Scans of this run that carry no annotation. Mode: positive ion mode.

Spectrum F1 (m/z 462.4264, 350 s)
59.0631 <16>,
59.0685 <16>,
341.0140 <33>,
427.3466 <25>,
429.0833 <50>,
429.0950 <33>,
445.1105 <75>,
445.1194 <100>,
445.1254 <91>,
445.1343 <41>,
462.4276 <16>

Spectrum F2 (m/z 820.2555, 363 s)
819.9879 <7>,
820.2186 <54>,
820.2388 <65>,
820.2549 <61>,
820.2631 <100>,
820.2752 <42>,
820.2833 <35>,
820.2914 <30>,
820.4573 <4>,
820.4775 <7>,
820.5220 <12>,
820.5383 <12>,
820.6840 <4>

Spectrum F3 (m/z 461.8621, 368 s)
341.0144 <19>,
429.0662 <12>,
429.0867 <50>,
429.0925 <31>,
445.1140 <100>,
445.1288 <75>,
445.1437 <19>,
453.3461 <12>,
461.8661 <19>

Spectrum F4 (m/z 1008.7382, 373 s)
357.3346 <5>,
884.7700 <9>,
946.9966 <9>,
999.7653 <5>,
1005.3349 <5>,
1005.5903 <5>,
1008.7245 <62>,
1008.7380 <43>,
1008.7469 <100>

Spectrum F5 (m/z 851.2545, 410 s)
807.1931 <10>,
851.2438 <89>,
851.2520 <100>,
851.2603 <73>

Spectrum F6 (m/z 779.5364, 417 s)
184.0683 <3>,
779.5272 <76>,
779.5390 <100>,
779.5469 <52>

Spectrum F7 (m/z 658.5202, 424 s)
376.3327 <8>,
497.3669 <25>,
497.3857 <33>,
497.3952 <25>,
658.5200 <100>

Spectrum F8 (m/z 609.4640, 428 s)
129.0440 <4>,
355.0765 <9>,
609.4571 <100>,
609.4675 <45>

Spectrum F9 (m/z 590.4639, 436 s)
59.0598 <5>,
59.0685 <5>,
422.3993 <5>,
460.9044 <5>,
484.8396 <5>,
486.7922 <5>,
489.0924 <5>,
502.8805 <5>,
502.9217 <5>,
528.8947 <5>,
590.4611 <100>

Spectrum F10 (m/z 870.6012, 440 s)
184.0762 <3>,
562.9124 <3>,
787.7573 <3>,
788.0547 <3>,
788.1142 <3>,
808.8707 <3>,
808.9672 <3>,
809.1319 <3>,
809.6223 <3>,
810.3340 <6>,
870.5897 <95>,
870.6022 <100>

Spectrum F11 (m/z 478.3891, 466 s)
60.0576 <3>,
88.1080 <29>,
88.1106 <39>,
88.1133 <36>,
88.1199 <25>,
241.1773 <3>,
297.0827 <3>,
478.3865 <100>,
478.3927 <64>

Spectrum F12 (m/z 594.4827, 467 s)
59.0610 <4>,
532.8751 <4>,
532.9044 <4>,
535.1017 <4>,
546.4633 <4>,
594.4767 <100>,
594.4870 <63>

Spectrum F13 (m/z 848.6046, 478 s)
571.5468 <82>,
571.5569 <62>,
571.5670 <26>,
831.5501 <33>,
831.5624 <50>,
831.5705 <63>,
831.5868 <46>,
848.5979 <100>,
848.6061 <84>

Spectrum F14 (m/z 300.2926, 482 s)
133.0827 <11>,
221.1358 <7>,
283.1667 <55>,
283.1714 <100>,
283.1809 <59>,
283.2356 <4>,
300.2890 <11>,
300.2964 <15>

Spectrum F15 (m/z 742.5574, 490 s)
570.5234 <13>,
570.5369 <57>,
570.5504 <100>,
570.5572 <50>,
570.5673 <27>,
742.5508 <37>,
742.5585 <33>,
742.5662 <33>

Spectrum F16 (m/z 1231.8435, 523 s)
828.5222 <9>,
828.5629 <19>,
829.5433 <19>,
1231.8280 <100>,
1231.8379 <96>,
1231.8578 <52>

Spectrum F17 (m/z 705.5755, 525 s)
184.0534 <3>,
184.0668 <7>,
185.0765 <7>,
683.7900 <3>,
688.5903 <3>,
705.5705 <82>,
705.5780 <100>

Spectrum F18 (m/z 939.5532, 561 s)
758.5460 <15>,
759.5503 <23>,
759.5659 <69>,
759.5737 <69>,
817.6066 <23>,
939.5521 <100>,
939.5608 <62>

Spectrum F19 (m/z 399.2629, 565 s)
295.1893 <14>,
319.1879 <19>,
319.1955 <43>,
319.2005 <29>,
320.1934 <19>,
320.1984 <29>,
399.2656 <100>

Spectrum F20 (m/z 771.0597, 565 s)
759.5618 <43>,
759.5735 <56>,
760.5551 <31>,
760.5668 <43>,
760.5746 <62>,
761.5685 <25>,
771.0492 <75>,
771.0571 <87>,
771.0649 <100>

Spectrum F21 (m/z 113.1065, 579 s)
69.0368 <9>,
69.0415 <17>,
71.0267 <4>,
72.0485 <4>,
84.0798 <4>,
84.0862 <4>,
84.9956 <9>,
85.0712 <4>,
85.0816 <4>,
113.1066 <83>,
113.1096 <100>

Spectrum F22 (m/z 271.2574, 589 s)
57.0782 <7>,
103.0768 <20>,
143.0848 <7>,
144.9823 <7>,
145.0248 <7>,
145.1218 <7>,
159.1325 <7>,
170.1240 <7>,
253.2242 <13>,
271.2556 <73>,
271.2602 <100>

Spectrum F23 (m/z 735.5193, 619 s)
735.4337 <9>,
735.4720 <14>,
735.4949 <24>,
735.5065 <34>,
735.5179 <62>,
735.5371 <57>,
735.5486 <57>,
735.5563 <100>,
735.5677 <91>,
735.5869 <48>,
735.5946 <34>,
735.6176 <9>,
735.7440 <5>

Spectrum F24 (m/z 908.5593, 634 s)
834.5713 <12>,
834.6325 <12>,
835.5961 <12>,
892.6381 <12>,
892.6887 <8>,
908.5466 <100>,
908.5636 <79>

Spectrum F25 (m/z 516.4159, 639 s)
143.0151 <13>,
329.2029 <13>,
329.2081 <17>,
330.2112 <17>,
330.2189 <17>,
330.2240 <25>,
516.4140 <100>

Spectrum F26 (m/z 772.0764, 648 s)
760.5727 <37>,
761.5900 <84>,
761.6056 <31>,
772.0677 <100>,
772.0795 <58>

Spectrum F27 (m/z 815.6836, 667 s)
757.5992 <100>,
757.6226 <96>,
757.6303 <91>,
757.6381 <66>,
757.6498 <45>,
815.6790 <77>,
815.6871 <56>

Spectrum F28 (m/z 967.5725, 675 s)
662.9758 <5>,
846.6518 <11>,
937.5511 <11>,
967.5602 <100>,
967.5690 <56>,
967.5778 <61>

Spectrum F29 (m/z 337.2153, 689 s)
59.0632 <100>,
59.0676 <43>,
209.1850 <5>,
232.9482 <5>,
254.1438 <9>,
273.1102 <5>,
337.2131 <94>

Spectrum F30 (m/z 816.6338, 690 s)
758.5920 <19>,
808.5612 <7>,
816.6324 <100>,
816.6446 <86>

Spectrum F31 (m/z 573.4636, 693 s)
58.8919 <4>,
59.0622 <18>,
319.2280 <4>,
370.3542 <4>,
381.3626 <4>,
453.1989 <4>,
486.2935 <4>,
556.4110 <4>,
556.4577 <4>,
573.4601 <82>,
573.4703 <100>

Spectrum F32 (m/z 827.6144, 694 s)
627.5159 <4>,
769.5298 <8>,
827.6055 <100>,
827.6136 <50>,
827.6218 <58>

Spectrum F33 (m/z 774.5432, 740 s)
184.0682 <5>,
774.5391 <100>

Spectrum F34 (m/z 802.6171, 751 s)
184.0760 <3>,
734.2665 <3>,
740.4895 <3>,
740.7318 <3>,
740.8048 <3>,
740.8625 <3>,
741.3087 <3>,
744.4664 <3>,
802.6104 <51>,
802.6224 <100>

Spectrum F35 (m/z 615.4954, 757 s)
59.0664 <7>,
615.4906 <93>,
615.4976 <100>

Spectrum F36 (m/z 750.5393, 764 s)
88.1210 <4>,
340.2627 <4>,
437.1484 <4>,
466.2786 <4>,
538.8109 <4>,
539.2308 <4>,
555.8167 <4>,
585.9091 <4>,
602.9533 <4>,
644.8915 <4>,
750.5330 <87>,
750.5446 <100>

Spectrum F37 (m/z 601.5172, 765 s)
601.3408 <10>,
601.3754 <10>,
601.4274 <20>,
601.4378 <25>,
601.4448 <35>,
601.4551 <30>,
601.4620 <20>,
601.4690 <30>,
601.4794 <30>,
601.5071 <40>,
601.5140 <100>,
601.5279 <55>,
601.5417 <20>,
601.7497 <5>,
601.8571 <5>,
601.9126 <5>,
601.9369 <10>

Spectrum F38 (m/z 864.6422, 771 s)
177.1101 <5>,
864.6428 <100>

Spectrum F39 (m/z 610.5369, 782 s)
355.0730 <10>,
610.5367 <100>,
610.5437 <74>

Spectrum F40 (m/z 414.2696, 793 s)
59.0632 <5>,
88.1119 <14>,
295.1907 <5>,
302.1496 <5>,
307.1706 <5>,
316.7983 <5>,
321.2068 <5>,
414.2635 <67>,
414.2693 <100>

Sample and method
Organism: Homo sapiens
Preparation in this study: Plasma lipid extraction; UPLC (ACQUITY H-Class) coupled to TripleTOF 5600 mass spectrometer.
Run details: material: plasma
Study: Comparable plasma lipid changes in patients with high-grade cervical intraepithelial neoplasia and patients with cervical cancer
Keywords: Cervical cancer, Lipid metabolism
